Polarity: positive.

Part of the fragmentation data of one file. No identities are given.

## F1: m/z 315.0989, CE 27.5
Peak m/z,Rel. Int.
142.1037,1
152.0613,1
188.9923,1
244.2914,1
297.1821,2
315.0988,100

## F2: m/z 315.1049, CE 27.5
Peak m/z,Rel. Int.
56.9655,1
71.0498,1
96.0449,1
98.9758,2
116.9869,1
134.9962,1
139.0499,1
153.0526,1
163.0387,1
169.0610,1
185.0417,1
193.0617,1
223.0719,1
315.1047,100

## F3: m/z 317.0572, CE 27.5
Peak m/z,Rel. Int.
130.9870,70
142.0043,81
210.0711,78
220.0276,100
262.0450,79
294.2331,78
317.0595,93

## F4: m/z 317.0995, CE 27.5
Peak m/z,Rel. Int.
56.9656,11
63.0917,10
69.8905,28
85.0289,13
98.9756,13
121.0652,19
168.1665,10
228.9300,11
239.8789,10
317.0979,100

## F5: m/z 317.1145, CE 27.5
Peak m/z,Rel. Int.
123.8435,1
145.1003,1
221.1977,1
308.6719,1
317.1143,100

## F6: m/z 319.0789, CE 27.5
Peak m/z,Rel. Int.
56.9656,11
98.9758,27
110.9762,9
119.0192,9
136.9401,32
158.9957,9
237.0287,9
319.0760,100

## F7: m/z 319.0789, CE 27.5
Peak m/z,Rel. Int.
52.9533,7
70.0404,21
98.9757,12
128.0696,6
180.9176,7
231.9912,8
319.0784,100

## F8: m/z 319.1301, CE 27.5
Peak m/z,Rel. Int.
70.9364,1
252.8921,1
313.1218,1
319.1301,100

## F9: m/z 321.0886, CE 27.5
Peak m/z,Rel. Int.
80.9486,100
104.9929,32
132.0267,27
205.1007,31
261.0912,31
321.0851,76

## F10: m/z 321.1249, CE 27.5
Peak m/z,Rel. Int.
55.0548,6
80.9484,8
89.0603,9
136.8477,7
162.9989,6
245.8214,6
271.7772,5
280.7539,6
321.1216,100

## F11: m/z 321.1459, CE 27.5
Peak m/z,Rel. Int.
123.0802,1
149.8569,1
179.1427,2
220.9257,1
321.1457,100

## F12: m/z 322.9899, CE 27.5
Peak m/z,Rel. Int.
56.9656,32
69.0342,11
98.9757,82
116.9862,60
134.9965,30
137.0599,8
147.0441,10
180.9780,59
185.0419,9
198.9889,100
220.0203,8
258.9975,39
277.0074,38
322.9901,22

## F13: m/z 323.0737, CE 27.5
Peak m/z,Rel. Int.
62.0905,5
94.9303,8
98.9757,6
112.8961,18
161.0300,10
173.0296,6
201.9412,4
203.0391,5
208.0583,5
230.9236,7
248.8959,15
249.3146,6
323.0737,100

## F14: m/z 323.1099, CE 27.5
Peak m/z,Rel. Int.
84.0811,2
116.9856,1
120.8466,1
165.0694,1
198.9893,1
221.0603,2
237.9272,1
249.0550,2
277.0497,1
295.0594,2
323.1096,100

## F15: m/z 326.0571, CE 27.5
Peak m/z,Rel. Int.
177.0094,47
189.0356,9
219.0199,88
220.0211,9
242.0359,12
261.0303,83
262.0318,11
284.0012,18
284.0463,100
285.0000,9
285.0507,11
302.0117,24
302.0569,35
303.0087,12

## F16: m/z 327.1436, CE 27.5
Peak m/z,Rel. Int.
98.9846,100
105.0701,4
133.0648,9
137.0597,15
165.0914,5
174.9922,11
309.0762,2

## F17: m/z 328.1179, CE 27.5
Peak m/z,Rel. Int.
98.9846,100
116.9951,2
174.9920,7
176.9890,3
237.0910,3
265.0856,6
300.1314,2

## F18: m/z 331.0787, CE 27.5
Peak m/z,Rel. Int.
56.9655,8
98.9846,100
110.9749,2
116.9948,2
143.0385,2
158.9966,3
174.9926,5
176.9893,10
219.0173,3
237.0283,5
331.0776,67

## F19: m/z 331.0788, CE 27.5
Peak m/z,Rel. Int.
56.9656,14
98.9757,22
98.9844,100
110.9754,7
116.9860,11
128.9861,5
158.9964,5
174.9923,5
176.9892,7
177.0069,5
205.0378,5
219.0175,7
237.0282,10
305.0912,8

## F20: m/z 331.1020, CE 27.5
Peak m/z,Rel. Int.
98.9846,100
100.9889,2
116.9948,3
174.9920,4
176.9889,7
177.0548,3

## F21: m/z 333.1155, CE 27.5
Peak m/z,Rel. Int.
61.9047,1
66.9291,1
72.9743,1
85.0292,1
98.9846,18
100.9884,1
137.0599,1
171.0624,1
176.9892,2
333.1153,100

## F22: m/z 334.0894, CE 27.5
Peak m/z,Rel. Int.
69.9911,1
81.0704,1
84.0812,1
86.0972,1
98.9756,1
98.9845,1
137.0595,1
147.0432,1
155.0702,1
172.0369,2
172.0967,1
185.0420,1
293.0901,1
334.0893,100

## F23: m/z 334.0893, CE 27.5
Peak m/z,Rel. Int.
76.9839,1
98.9844,2
126.0114,1
128.8470,1
154.0867,1
155.0700,1
172.0360,1
172.0970,1
228.7740,1
231.1375,1
265.0892,1
271.0257,1
334.0892,100

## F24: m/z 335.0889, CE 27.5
Peak m/z,Rel. Int.
57.0705,3
69.9717,2
70.0659,9
88.0761,3
132.1017,3
146.1171,3
228.2321,6
272.2581,11
273.2613,3
289.0834,2
317.0781,100
318.0818,7
335.0876,17

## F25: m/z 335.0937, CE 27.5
Peak m/z,Rel. Int.
98.0604,3
158.0661,20
176.0767,11
219.0199,2
244.0515,7
258.0670,4
270.0672,10
282.0671,6
286.0620,3
294.0663,5
300.0776,19
301.0795,2
312.0774,100
313.0789,12

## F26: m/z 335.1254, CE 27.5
Peak m/z,Rel. Int.
57.0706,1
67.0551,1
81.0703,2
88.0762,2
93.0707,2
157.0725,2
209.0586,2
214.0939,1
242.2478,2
287.1887,1
289.1236,2
299.1932,2
335.1253,100

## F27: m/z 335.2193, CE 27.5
Peak m/z,Rel. Int.
62.0609,1
70.0864,1
70.0897,1
78.0958,1
88.0763,1
88.9677,1
133.1012,1
195.0994,1
317.2064,1
335.2189,100

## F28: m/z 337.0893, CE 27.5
Peak m/z,Rel. Int.
56.4103,7
70.3531,12
101.3579,7
164.0617,6
172.4678,7
179.4004,7
205.6427,8
210.6287,6
337.0865,100

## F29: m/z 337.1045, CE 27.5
Peak m/z,Rel. Int.
95.0859,1
123.1173,1
171.0561,1
212.9289,1
266.0571,1
277.0491,1
309.0750,1
319.0951,1
337.1045,100

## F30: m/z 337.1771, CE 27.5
Peak m/z,Rel. Int.
69.0846,3
203.0856,1
305.0811,1
319.0956,1
337.1769,100

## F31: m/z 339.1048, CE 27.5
Peak m/z,Rel. Int.
56.9655,1
84.9602,1
98.9759,4
116.9860,2
134.9961,1
147.0445,1
177.0531,1
185.0422,2
198.9884,1
256.9651,1
274.9748,5
292.9858,3
296.2337,1
339.1046,100

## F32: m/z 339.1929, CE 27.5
Peak m/z,Rel. Int.
57.0706,1
81.0707,1
98.9758,2
116.9863,1
190.0779,4
193.0496,1
205.1011,6
218.0729,1
233.0960,10
261.0909,22
262.0954,2
274.9774,1
279.1014,8
339.1928,100

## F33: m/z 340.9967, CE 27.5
Peak m/z,Rel. Int.
98.9758,71
99.0446,20
116.9863,38
174.9762,21
216.9874,38
219.0202,18
234.9968,45
274.9781,42
277.0081,16
298.8786,29
298.9790,56
303.0097,22
316.9877,100
327.0210,18

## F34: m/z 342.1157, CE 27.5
Peak m/z,Rel. Int.
180.0629,100
181.0661,2
342.1156,25

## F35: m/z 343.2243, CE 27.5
Peak m/z,Rel. Int.
79.0550,1
165.0702,1
197.0596,1
204.0935,3
219.1168,5
232.0881,1
237.1305,1
247.1116,7
265.1221,8
267.1377,2
283.1329,2
311.1273,1
343.2242,100

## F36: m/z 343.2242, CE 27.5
Peak m/z,Rel. Int.
88.0218,1
88.0762,1
185.0955,1
197.0805,1
240.2323,1
257.1174,1
281.0793,1
281.1531,1
282.0888,1
283.1608,2
299.0916,1
302.0870,1
313.0698,2
343.2240,100

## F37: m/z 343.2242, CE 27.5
Peak m/z,Rel. Int.
55.0549,1
57.0708,2
70.0658,1
88.0763,4
185.0960,2
212.2116,1
240.2322,3
273.0766,5
282.0893,2
283.2631,1
297.0771,2
299.0913,1
313.0699,3
343.2241,100

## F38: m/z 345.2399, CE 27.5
Peak m/z,Rel. Int.
104.9925,6
109.1016,1
145.0739,1
262.9816,3
345.2397,100

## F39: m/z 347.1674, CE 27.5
Peak m/z,Rel. Int.
69.3775,2
185.1151,2
347.1673,100

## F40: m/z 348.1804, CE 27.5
Peak m/z,Rel. Int.
56.9657,18
69.0981,100
70.0660,15
98.9757,17
202.7636,17
213.0915,31
251.1435,28
266.0802,16
268.0944,19
286.2726,19
306.1104,35
308.0887,32
313.1436,51
324.1196,47

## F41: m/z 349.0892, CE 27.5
Peak m/z,Rel. Int.
56.9656,35
98.9757,100
116.9861,60
119.0193,23
128.0076,19
147.0440,20
187.0368,54
187.0566,39
219.0187,23
237.0278,42
247.0463,32
274.9745,23
289.1126,22
307.0682,31

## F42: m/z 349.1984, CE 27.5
Peak m/z,Rel. Int.
67.0549,1
69.0707,1
79.0549,2
81.0706,2
91.0547,2
93.0705,1
105.0703,2
120.0811,2
145.1010,1
229.0859,1
275.1992,1
313.1801,1
331.1895,1
349.1984,100

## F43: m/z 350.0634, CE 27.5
Peak m/z,Rel. Int.
97.0288,7
98.9754,7
121.0649,12
147.0438,9
150.9720,7
188.0376,11
241.0359,8
241.2167,8
249.0876,7
350.0627,100

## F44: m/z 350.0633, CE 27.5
Peak m/z,Rel. Int.
69.0337,12
85.0288,18
98.9759,20
166.1307,11
187.9043,11
350.0584,100

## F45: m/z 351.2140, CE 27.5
Peak m/z,Rel. Int.
81.0705,1
93.0707,1
105.0699,1
235.1292,1
281.1348,1
351.2138,100

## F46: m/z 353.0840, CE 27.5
Peak m/z,Rel. Int.
84.0815,4
91.0548,2
95.0498,2
105.0700,2
115.0757,2
127.1234,1
143.0853,2
145.1004,2
151.0388,2
173.0962,2
185.0423,2
213.1281,2
231.1371,2
353.0838,100

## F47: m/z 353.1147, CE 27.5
Peak m/z,Rel. Int.
57.0006,6
79.9125,5
120.0808,7
166.1820,7
191.0336,8
301.0659,6
318.9229,7
335.1252,100

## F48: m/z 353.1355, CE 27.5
Peak m/z,Rel. Int.
69.5823,1
146.9169,1
353.1357,100

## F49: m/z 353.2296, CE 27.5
Peak m/z,Rel. Int.
335.1256,1
335.2176,1
353.2293,100

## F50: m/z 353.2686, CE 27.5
Peak m/z,Rel. Int.
55.0550,24
67.0550,100
79.0549,58
81.0705,99
91.0548,29
93.0704,68
95.0860,76
107.0858,49
109.1015,32
121.1013,28
145.1014,31
149.1326,28
243.2105,32
261.2211,80

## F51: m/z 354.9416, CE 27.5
Peak m/z,Rel. Int.
56.9656,19
98.9757,43
116.9865,17
177.0092,15
196.9180,14
201.0086,13
219.0201,100
230.0363,11
232.9657,13
234.9983,18
261.0309,30
274.9749,12
313.0477,38
331.0593,53

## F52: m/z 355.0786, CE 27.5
Peak m/z,Rel. Int.
56.9657,19
73.0474,38
81.9514,19
85.0290,18
91.0578,62
98.9756,41
105.0183,20
164.0692,19
219.0180,28
237.0276,41
243.1130,17
285.0095,18
351.7253,18
355.0733,100

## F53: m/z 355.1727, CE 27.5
Peak m/z,Rel. Int.
107.0862,1
131.0491,1
137.0597,1
151.0389,1
175.0756,1
205.0644,1
221.0600,1
250.0620,1
263.0710,1
265.0849,1
293.0813,2
309.0751,1
323.0898,1
355.1724,100

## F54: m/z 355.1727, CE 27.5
Peak m/z,Rel. Int.
56.9655,1
175.0072,1
193.0175,1
237.0069,1
239.0228,1
255.0179,2
257.0329,1
273.0285,2
355.1724,100

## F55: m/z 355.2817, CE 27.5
Peak m/z,Rel. Int.
55.0550,2
57.0706,1
58.0658,1
62.9825,1
69.0705,1
70.0658,2
88.0764,2
102.0907,1
102.8680,1
106.0870,1
129.0356,1
174.8241,1
338.3392,1
355.2815,100

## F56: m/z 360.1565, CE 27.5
Peak m/z,Rel. Int.
319.1301,100
320.1332,7
360.1587,3

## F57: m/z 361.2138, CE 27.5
Peak m/z,Rel. Int.
55.9849,1
70.0210,1
70.0658,1
80.9484,1
88.0760,4
111.9246,1
120.9664,1
126.0421,1
132.1006,2
215.1059,2
230.0950,1
321.1460,7
361.2130,100

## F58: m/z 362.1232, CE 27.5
Peak m/z,Rel. Int.
75.0447,73
202.0501,3
230.0445,29
244.0605,8
253.0856,6
258.0396,9
270.0757,3
272.0550,20
273.0628,88
274.0662,4
287.0781,6
288.0863,100
289.0897,5
362.1232,31

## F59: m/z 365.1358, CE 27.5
Peak m/z,Rel. Int.
347.0884,7
348.0942,1
365.1356,100

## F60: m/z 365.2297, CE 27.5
Peak m/z,Rel. Int.
52.0513,1
68.0470,1
171.1651,1
225.9850,1
267.1554,1
365.2294,100

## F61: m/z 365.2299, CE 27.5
Peak m/z,Rel. Int.
52.9542,1
70.0206,2
99.9537,1
129.8576,1
131.1059,1
195.0995,1
319.2999,1
365.2295,100

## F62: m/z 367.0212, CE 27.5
Peak m/z,Rel. Int.
119.0191,7
177.0093,16
217.0405,3
219.0198,23
225.0088,3
243.0195,8
261.0303,100
262.0316,11
282.9995,3
284.0011,5
301.0099,6
302.0113,8
303.0086,4
344.0220,3

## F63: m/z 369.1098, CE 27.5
Peak m/z,Rel. Int.
82.8992,4
108.0388,4
167.1432,5
223.9648,5
236.9018,4
321.8538,5
369.1096,100

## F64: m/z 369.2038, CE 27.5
Peak m/z,Rel. Int.
56.9656,50
199.0643,19
203.0587,11
211.0644,16
213.0795,11
217.0749,24
229.0743,100
231.0901,13
247.0853,65
269.1057,28
287.1169,13
333.1729,35
351.0981,11
351.1836,56

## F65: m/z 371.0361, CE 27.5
Peak m/z,Rel. Int.
56.9656,15
98.9758,100
116.9861,67
134.9964,26
216.9868,37
219.0200,8
228.0028,7
234.9975,51
246.0136,10
258.9970,26
277.0078,39
311.0139,14
329.0250,81
347.0352,35

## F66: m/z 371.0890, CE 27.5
Peak m/z,Rel. Int.
56.9656,6
75.9395,5
86.0972,7
101.0602,9
111.0442,7
129.0546,7
133.0993,6
147.0650,11
244.0371,6
293.0784,6
333.0636,8
371.0886,100

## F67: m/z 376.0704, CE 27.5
Peak m/z,Rel. Int.
98.9756,2
222.0584,4
234.0585,100
235.0604,7
252.0691,23
312.0773,7
376.0701,42

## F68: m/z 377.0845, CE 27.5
Peak m/z,Rel. Int.
56.9655,35
70.9663,18
85.0289,27
98.9756,48
116.9857,15
137.0598,51
138.0630,30
237.0281,39
291.0740,23
297.0634,22
309.0854,64
333.0916,21
351.0949,16
377.0840,100

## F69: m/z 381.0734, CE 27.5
Peak m/z,Rel. Int.
66.4281,13
69.6580,43
80.1855,13
83.0495,12
98.2344,13
115.3077,11
147.0431,14
160.4839,11
163.6156,13
199.5874,13
381.0728,100

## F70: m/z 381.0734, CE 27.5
Peak m/z,Rel. Int.
131.8959,5
163.8465,4
189.0687,5
193.0502,5
202.9212,4
255.3038,4
381.0723,100

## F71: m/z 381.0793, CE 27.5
Peak m/z,Rel. Int.
91.1228,4
128.0243,5
208.7952,4
219.0247,7
284.9453,4
289.2306,4
317.7711,4
381.0791,100

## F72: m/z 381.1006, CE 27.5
Peak m/z,Rel. Int.
56.9656,54
98.9758,26
116.9861,20
265.1222,26
297.0435,26
298.0508,100
299.0577,14
309.0789,12
316.0613,62
327.0900,60
339.0898,18
345.1005,27
357.1004,29
381.1002,27

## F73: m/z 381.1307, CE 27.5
Peak m/z,Rel. Int.
363.1199,100
364.1240,7
381.1308,6

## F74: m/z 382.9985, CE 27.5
Peak m/z,Rel. Int.
56.9656,12
98.9757,100
116.9861,62
134.9965,21
153.0071,2
234.9982,3
240.9861,5
258.9976,66
259.9988,5
277.0080,85
278.0100,5
282.9998,5
301.0099,8
383.0009,2

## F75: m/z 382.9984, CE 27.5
Peak m/z,Rel. Int.
56.9656,12
98.9757,100
116.9861,57
134.9964,19
153.0067,2
240.9859,5
256.9728,4
258.9974,59
259.9987,4
277.0078,80
278.0094,6
280.9738,2
284.9980,4
303.0077,4

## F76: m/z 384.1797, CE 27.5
Peak m/z,Rel. Int.
117.9407,3
140.1372,3
190.0779,10
205.1012,17
218.0716,3
233.0957,45
249.9544,3
261.0906,100
262.0941,7
279.1013,60
280.1042,3
311.1275,6
339.1226,23

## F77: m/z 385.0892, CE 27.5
Peak m/z,Rel. Int.
56.9595,43
62.0725,47
67.0573,42
70.0658,67
73.0261,49
98.9756,50
107.0497,89
108.8667,47
134.0271,46
167.0220,48
234.9978,100
261.0551,56
361.0467,49

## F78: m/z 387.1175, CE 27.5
Peak m/z,Rel. Int.
104.9926,17
305.1146,100
306.1171,7
323.1258,2
346.1405,3

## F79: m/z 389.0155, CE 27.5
Peak m/z,Rel. Int.
104.9926,100
247.0037,49
248.0052,3
325.0222,4

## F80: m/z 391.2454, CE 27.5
Peak m/z,Rel. Int.
57.0706,2
70.0658,4
71.0864,1
71.0934,2
88.0763,2
107.0813,1
132.1019,1
149.0232,5
328.3207,4
329.3235,3
350.8551,1
391.2453,100

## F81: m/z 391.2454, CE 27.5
Peak m/z,Rel. Int.
57.0706,1
70.0657,1
102.0916,1
149.0232,3
268.9118,1
275.9520,1
284.2933,1
305.2888,1
328.3189,1
329.3240,1
345.1480,1
350.1434,1
351.7758,1
391.2451,100

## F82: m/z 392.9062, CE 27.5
Peak m/z,Rel. Int.
69.9228,2
136.9401,100
294.9293,37

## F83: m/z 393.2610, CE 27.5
Peak m/z,Rel. Int.
57.0708,2
67.0547,2
79.0547,2
80.9486,2
284.1937,2
393.2607,100

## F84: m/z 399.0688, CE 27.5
Peak m/z,Rel. Int.
56.9656,58
71.0864,22
84.9601,20
98.9761,100
110.9758,26
116.9862,60
120.9476,22
146.9962,25
219.0176,49
237.0277,82
292.9857,37
339.0743,77
357.0858,88
399.0647,24

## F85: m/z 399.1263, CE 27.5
Peak m/z,Rel. Int.
56.9656,4
98.9758,29
116.9862,20
134.9964,9
136.0619,3
177.0096,2
219.0195,2
232.9642,3
233.0356,1
256.9637,6
274.9751,38
275.9782,2
292.9853,21
399.1260,100

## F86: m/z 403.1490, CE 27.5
Peak m/z,Rel. Int.
104.9927,6
321.1458,100
322.1491,5
362.1713,2
373.0915,6

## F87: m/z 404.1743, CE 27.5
Peak m/z,Rel. Int.
56.9656,18
98.9758,96
116.9861,67
122.0362,6
134.9965,31
137.0597,49
226.1112,19
235.0276,67
244.1221,10
253.0382,100
271.0493,4
276.0541,8
344.1537,6
404.1745,74

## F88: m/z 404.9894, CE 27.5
Peak m/z,Rel. Int.
104.9926,59
120.9663,16
122.9643,5
152.9742,6
154.1867,3
178.9501,6
198.9892,3
247.0033,10
262.9786,100
284.9615,5
322.9904,11
339.0589,4
340.9995,9

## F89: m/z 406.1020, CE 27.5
Peak m/z,Rel. Int.
56.9656,10
98.9757,100
116.9861,54
134.9964,19
158.9964,36
177.0069,42
182.0484,4
195.0169,3
200.0592,14
218.0697,2
219.0177,5
242.0696,13
364.0913,2

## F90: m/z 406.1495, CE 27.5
Peak m/z,Rel. Int.
75.0447,26
133.0282,1
255.0523,3
273.0626,2
286.0341,2
301.0577,24
302.0639,3
316.0812,67
317.0851,5
332.1137,3
406.1492,100

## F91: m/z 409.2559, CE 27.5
Peak m/z,Rel. Int.
101.1285,1
159.8922,1
229.9476,1
409.2556,100
